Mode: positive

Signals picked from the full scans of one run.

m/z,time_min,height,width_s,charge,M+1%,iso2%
531.071,1.13,7.3e1,8,-,-,-
459.022,1.13,6.9e1,5,-,-,-
392.982,1.13,6.0e1,8,-,-,-
471.012,1.13,5.0e1,19,-,-,-
473.018,1.13,9.2e1,6,-,-,-
456.003,1.13,4.6e1,7,-,-,-
384.984,1.14,1.1e2,11,1,42,-
429.021,1.14,9.0e1,4,-,-,-
535.062,1.14,8.1e1,4,-,-,-
298.093,1.14,5.0e1,10,-,-,-
187.982,1.14,4.9e1,12,-,-,-
179.053,1.14,4.8e1,4,-,-,-
189.041,1.15,8.6e1,31,-,-,-
371.011,1.15,6.6e1,10,-,-,-
277.972,1.16,1.1e2,6,-,-,-
384.979,1.16,1.1e2,8,1,42,-
393.989,1.16,7.3e1,8,-,-,-
380.984,1.16,7.0e1,6,-,-,-
448.930,1.16,4.8e1,4,-,-,-
452.853,1.16,4.6e1,6,-,-,-
322.972,1.17,2.1e2,5,-,-,-
336.974,1.17,1.2e2,9,-,-,-
335.982,1.17,9.5e1,9,-,-,-
415.009,1.17,8.4e1,9,-,-,-
382.983,1.18,2.1e2,11,-,-,-
398.992,1.18,2.0e2,8,1,22,-
236.955,1.18,1.6e2,10,-,-,-
229.969,1.18,1.4e2,8,-,-,-
277.975,1.18,1.4e2,6,-,-,-
394.990,1.18,1.1e2,13,-,-,-
364.983,1.18,8.4e1,5,-,-,-
317.970,1.18,7.8e1,5,-,-,-
321.965,1.18,7.5e1,6,-,-,-
366.987,1.18,7.4e1,5,-,-,-
238.953,1.18,7.1e1,11,-,-,-
243.978,1.18,6.4e1,5,-,-,-
262.967,1.18,6.1e1,3,-,-,-
169.978,1.18,5.4e1,11,-,-,-
244.097,1.18,5.4e1,3,-,-,-
413.007,1.18,5.0e1,2,-,-,-
233.970,1.18,1.1e2,6,-,-,-
334.968,1.18,1.0e2,7,-,-,-
408.998,1.18,6.9e1,10,-,-,-
247.043,1.18,6.3e1,13,-,-,-
182.970,1.18,5.5e1,3,-,-,-
232.977,1.18,4.6e1,5,-,-,-
301.116,1.19,5.0e1,4,-,-,-
521.889,1.19,4.5e1,4,-,-,-
281.053,1.21,6.3e1,11,-,-,-
473.014,1.22,7.2e1,5,-,-,-
469.018,1.22,6.1e1,6,-,-,-
294.962,1.22,6.0e1,12,-,-,-
408.991,1.23,7.7e1,12,-,-,-
177.048,1.23,7.7e1,3,-,-,-
411.004,1.23,5.5e1,12,-,-,-
202.129,1.23,4.6e1,6,-,-,-
157.976,1.24,4.5e1,5,-,-,-
469.009,1.24,6.6e1,10,-,-,-
304.000,1.24,4.9e1,6,-,-,-
186.982,1.25,8.5e1,7,-,-,-
281.056,1.25,7.1e1,8,-,-,-
141.961,1.26,1.7e2,21,-,-,-
301.975,1.26,4.9e1,5,-,-,-
139.988,1.27,6.0e1,5,-,-,-
184.988,1.28,1.8e2,22,-,-,-
145.957,1.28,1.4e2,18,-,-,-
101.967,1.28,1.1e2,7,-,-,-
140.998,1.28,1.1e2,22,-,-,-
114.959,1.28,7.9e1,13,-,-,-
308.977,1.28,7.8e1,12,-,-,-
243.979,1.28,7.3e1,9,-,-,-
262.969,1.28,5.9e1,7,-,-,-
182.965,1.28,5.7e1,7,-,-,-
427.006,1.28,5.0e1,8,-,-,-
174.077,1.29,7.0e1,4,-,-,-
297.086,1.29,8.7e1,35,-,-,-
477.965,1.30,1.8e2,3,1,30,-
706.016,1.30,1.8e2,2,1,31,-
118.034,1.30,1.7e2,3,-,-,-
382.040,1.30,1.6e2,2,-,-,-
702.018,1.30,1.1e2,6,-,-,-
722.034,1.30,9.2e1,3,-,-,-
483.958,1.30,6.6e1,4,-,-,-
223.067,1.30,5.6e1,14,-,-,-
690.015,1.30,5.3e1,5,-,-,-
333.065,1.30,4.7e1,4,-,-,-
130.087,1.31,1.5e2,4,-,-,-
663.137,1.31,1.3e2,3,-,-,-
332.063,1.31,1.2e2,3,2,24,-
671.996,1.31,1.1e2,6,-,-,-
661.127,1.31,9.9e1,3,-,-,-
702.030,1.31,8.6e1,6,-,-,-
914.307,1.31,6.4e1,5,-,-,-
233.114,1.31,6.2e1,3,-,-,-
400.008,1.31,5.5e1,4,-,-,-
124.041,1.32,1.7e2,3,-,-,-
341.004,1.33,7.2e1,10,-,-,-
142.994,1.35,5.6e1,12,-,-,-
261.058,1.35,5.4e1,13,-,-,-
134.044,1.35,4.9e1,9,-,-,-
